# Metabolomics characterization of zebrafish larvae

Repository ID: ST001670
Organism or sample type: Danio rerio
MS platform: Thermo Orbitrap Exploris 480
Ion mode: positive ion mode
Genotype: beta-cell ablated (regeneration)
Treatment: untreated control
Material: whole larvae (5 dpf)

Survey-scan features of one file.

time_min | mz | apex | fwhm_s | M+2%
7.57 | 888.455 | 5.4e5 | 5 | -
7.57 | 888.609 | 1.7e5 | 7 | -
7.57 | 505.961 | 1.4e5 | 4 | -
7.57 | 374.129 | 1.0e5 | 3 | -
7.57 | 102.034 | 1.0e5 | 11 | -
7.57 | 305.109 | 9.7e4 | 3 | -
7.57 | 90.526 | 9.0e4 | 10 | -
7.57 | 505.004 | 8.9e4 | 6 | -
7.57 | 625.996 | 8.6e4 | 5 | -
7.57 | 512.024 | 8.2e4 | 7 | -
7.57 | 200.068 | 8.1e4 | 3 | -
7.57 | 197.090 | 7.9e4 | 7 | -
7.58 | 144.102 | 2.9e5 | 5 | -
7.58 | 118.123 | 2.0e5 | 9 | -
7.59 | 496.015 | 4.6e5 | 4 | -
7.59 | 488.235 | 4.2e5 | 4 | -
7.59 | 649.023 | 2.3e5 | 5 | -
7.59 | 118.061 | 1.8e5 | 5 | -
7.59 | 164.008 | 1.6e5 | 8 | -
7.59 | 156.042 | 1.4e5 | 7 | -
7.59 | 243.109 | 1.1e5 | 8 | -
7.59 | 495.012 | 9.4e4 | 5 | -
7.61 | 246.111 | 3.7e5 | 5 | -
7.61 | 283.045 | 2.5e5 | 5 | -
7.61 | 515.329 | 2.4e5 | 6 | -
7.61 | 217.118 | 1.5e5 | 5 | -
7.61 | 230.090 | 1.0e5 | 5 | -
7.61 | 514.326 | 9.7e4 | 5 | -
7.61 | 199.108 | 8.7e4 | 4 | -
7.62 | 197.129 | 4.9e5 | 5 | -
7.62 | 291.130 | 3.3e5 | 4 | -
7.62 | 389.180 | 2.1e5 | 5 | -
7.62 | 207.053 | 1.1e5 | 6 | -
7.62 | 200.023 | 1.1e5 | 15 | -
7.62 | 563.978 | 1.0e5 | 4 | -
7.62 | 534.173 | 1.0e5 | 5 | -
7.62 | 202.056 | 8.7e4 | 5 | -
7.62 | 514.299 | 8.7e4 | 6 | -
7.62 | 107.065 | 8.4e4 | 7 | -
7.62 | 195.123 | 8.4e4 | 90 | -
7.63 | 173.128 | 6.8e5 | 5 | -
7.63 | 228.143 | 4.1e5 | 5 | -
7.63 | 187.108 | 2.4e5 | 8 | -
7.63 | 152.071 | 1.7e5 | 5 | -
7.63 | 237.012 | 1.3e5 | 5 | -
7.63 | 405.197 | 1.0e5 | 5 | -
7.63 | 196.097 | 9.5e4 | 4 | -
7.63 | 627.062 | 9.0e4 | 5 | -
7.63 | 196.125 | 8.3e4 | 5 | -
7.64 | 74.060 | 7.4e5 | 7 | -
7.64 | 109.081 | 7.3e5 | 5 | -
7.64 | 231.170 | 3.0e5 | 5 | -
7.64 | 105.068 | 1.4e5 | 3 | -
7.64 | 538.015 | 1.2e5 | 4 | -
7.64 | 425.045 | 1.1e5 | 8 | -
7.64 | 129.066 | 9.9e4 | 6 | -
7.64 | 502.217 | 9.1e4 | 3 | -
7.64 | 158.118 | 9.0e4 | 7 | -
7.64 | 91.070 | 8.6e4 | 5 | -
7.64 | 124.073 | 7.7e4 | 5 | -
7.65 | 296.066 | 6.7e5 | 5 | -
7.65 | 539.017 | 4.3e5 | 5 | -
7.65 | 79.043 | 4.1e5 | 5 | -
7.65 | 332.145 | 3.6e5 | 6 | -
7.65 | 391.183 | 2.2e5 | 5 | -
7.65 | 385.220 | 1.6e5 | 4 | -
7.65 | 183.128 | 1.5e5 | 5 | -
7.65 | 227.139 | 1.4e5 | 8 | -
7.65 | 611.067 | 1.2e5 | 3 | -
7.65 | 459.146 | 1.1e5 | 5 | -
7.65 | 180.103 | 1.0e5 | 5 | -
7.65 | 218.114 | 9.2e4 | 5 | -
7.65 | 270.110 | 7.9e4 | 5 | -
7.66 | 114.066 | 6.1e5 | 10 | -
7.66 | 515.213 | 5.8e5 | 3 | -
7.66 | 181.106 | 4.3e5 | 4 | -
7.66 | 166.115 | 4.0e5 | 5 | -
7.66 | 166.102 | 3.6e5 | 5 | -
7.66 | 189.123 | 3.2e5 | 5 | -
7.66 | 104.107 | 2.1e5 | 3 | -
7.66 | 177.087 | 2.0e5 | 5 | -
7.66 | 454.135 | 1.8e5 | 6 | -
7.66 | 519.155 | 1.3e5 | 5 | -
7.66 | 296.091 | 1.3e5 | 7 | -
7.66 | 125.000 | 1.2e5 | 8 | -
7.66 | 159.113 | 1.1e5 | 96 | -
7.66 | 316.163 | 8.8e4 | 4 | -
7.66 | 155.154 | 8.6e4 | 95 | -
7.67 | 147.067 | 2.9e5 | 7 | -
7.67 | 199.144 | 1.7e5 | 7 | -
7.67 | 507.133 | 1.3e5 | 5 | -
7.67 | 122.097 | 1.0e5 | 5 | -
7.67 | 366.145 | 8.2e4 | 4 | -
7.68 | 520.157 | 6.2e5 | 5 | 8
7.68 | 252.144 | 5.2e5 | 8 | -
7.68 | 305.134 | 1.6e5 | 5 | -
7.68 | 198.124 | 1.3e5 | 6 | -
7.68 | 294.145 | 1.0e5 | 5 | -
7.68 | 484.117 | 8.3e4 | 5 | -
7.70 | 441.176 | 5.8e5 | 3 | -
7.70 | 176.128 | 4.1e5 | 6 | -
7.70 | 261.102 | 1.8e5 | 6 | -
7.70 | 331.093 | 1.3e5 | 5 | -
7.70 | 210.072 | 1.3e5 | 6 | -
7.70 | 115.087 | 1.3e5 | 18 | -
7.70 | 377.167 | 1.3e5 | 6 | -
7.70 | 131.047 | 8.9e4 | 5 | -
7.71 | 153.084 | 7.6e5 | 6 | -
7.71 | 148.074 | 6.8e5 | 7 | -
7.71 | 440.120 | 5.3e5 | 5 | -
7.71 | 242.115 | 4.0e5 | 5 | -
7.71 | 275.081 | 3.7e5 | 5 | -
7.71 | 375.224 | 3.3e5 | 5 | -
7.71 | 229.067 | 3.0e5 | 5 | -
7.71 | 264.119 | 2.9e5 | 6 | -
7.71 | 410.221 | 2.9e5 | 5 | -
7.71 | 315.115 | 2.7e5 | 5 | -
7.71 | 304.162 | 2.2e5 | 4 | -
7.71 | 185.032 | 2.1e5 | 5 | -
7.71 | 226.050 | 2.1e5 | 7 | -
7.71 | 654.072 | 2.0e5 | 5 | -
7.71 | 185.071 | 2.0e5 | 8 | -
7.71 | 153.090 | 1.8e5 | 5 | -
7.71 | 89.055 | 1.8e5 | 6 | -
7.71 | 288.095 | 1.8e5 | 5 | -
7.71 | 325.092 | 1.6e5 | 7 | -
7.71 | 439.117 | 1.1e5 | 5 | -
7.71 | 403.230 | 9.8e4 | 4 | -
7.71 | 267.023 | 9.4e4 | 7 | -
7.71 | 425.266 | 8.6e4 | 4 | -
7.71 | 352.112 | 8.5e4 | 4 | -
7.71 | 357.213 | 7.9e4 | 3 | -
7.72 | 222.029 | 5.1e5 | 7 | -
7.72 | 76.076 | 3.2e5 | 5 | -
7.72 | 399.129 | 2.5e5 | 3 | -
7.72 | 362.133 | 2.3e5 | 3 | -
7.72 | 341.128 | 2.2e5 | 5 | -
7.72 | 170.096 | 1.6e5 | 177 | -
7.72 | 171.076 | 1.5e5 | 5 | -
7.72 | 85.048 | 1.3e5 | 6 | -
7.72 | 152.081 | 1.2e5 | 10 | -
7.72 | 135.060 | 1.1e5 | 7 | -
7.72 | 369.213 | 8.6e4 | 7 | -
7.72 | 332.157 | 8.5e4 | 5 | -
7.72 | 298.053 | 8.1e4 | 3 | -
7.72 | 300.195 | 7.9e4 | 9 | -
7.73 | 198.052 | 2.7e5 | 5 | -
7.73 | 238.045 | 2.3e5 | 5 | -
7.73 | 102.091 | 2.2e5 | 21 | -
7.73 | 222.077 | 1.6e5 | 4 | -
7.73 | 293.146 | 1.1e5 | 6 | -
7.73 | 86.096 | 1.1e5 | 26 | -
7.74 | 206.055 | 7.5e5 | 9 | -
7.75 | 213.124 | 4.6e5 | 6 | -
7.75 | 256.150 | 2.7e5 | 5 | -
7.75 | 276.155 | 2.2e5 | 5 | -
7.75 | 377.203 | 2.1e5 | 6 | -
7.75 | 204.098 | 1.5e5 | 5 | -
7.75 | 196.073 | 1.2e5 | 7 | -
7.75 | 474.206 | 1.1e5 | 4 | -
7.75 | 361.198 | 1.0e5 | 4 | -
7.75 | 171.113 | 9.0e4 | 7 | -
7.75 | 182.092 | 7.7e4 | 19 | -
7.76 | 361.183 | 4.8e5 | 5 | -
7.76 | 88.039 | 3.9e5 | 3 | -
7.76 | 258.145 | 3.1e5 | 5 | -
7.76 | 385.129 | 3.0e5 | 7 | -
7.76 | 418.230 | 1.7e5 | 5 | -
7.76 | 202.065 | 1.3e5 | 7 | -
7.76 | 322.188 | 1.2e5 | 7 | -
7.76 | 338.182 | 1.0e5 | 6 | -
7.76 | 150.076 | 7.8e4 | 5 | -
7.77 | 259.085 | 2.5e5 | 8 | -
7.77 | 267.070 | 2.1e5 | 7 | -
7.77 | 110.057 | 2.0e5 | 5 | -
7.77 | 83.060 | 9.6e4 | 8 | -
7.77 | 327.112 | 9.1e4 | 9 | -
7.77 | 111.092 | 7.8e4 | 91 | -
7.77 | 188.040 | 7.7e4 | 6 | -
7.79 | 432.122 | 5.1e5 | 5 | -
7.79 | 389.215 | 4.3e5 | 5 | -
7.79 | 87.055 | 3.9e5 | 8 | -
7.79 | 277.109 | 2.1e5 | 6 | -
7.79 | 262.051 | 1.8e5 | 14 | -
7.79 | 185.114 | 1.7e5 | 6 | -
7.79 | 163.071 | 1.7e5 | 6 | -
7.79 | 384.150 | 1.2e5 | 5 | -
7.79 | 371.113 | 1.2e5 | 5 | -
7.79 | 586.320 | 9.9e4 | 5 | -
7.79 | 167.090 | 9.0e4 | 5 | -
7.79 | 273.149 | 8.8e4 | 3 | -
7.79 | 116.034 | 8.1e4 | 8 | -
7.80 | 139.068 | 6.2e5 | 7 | -
7.80 | 260.102 | 1.5e5 | 7 | -
7.80 | 285.176 | 1.4e5 | 7 | -
7.81 | 344.134 | 7.5e5 | 5 | -
7.81 | 242.135 | 7.0e5 | 5 | -
7.81 | 168.077 | 4.4e5 | 12 | -
7.81 | 441.155 | 3.6e5 | 5 | -
7.81 | 333.177 | 3.2e5 | 5 | -
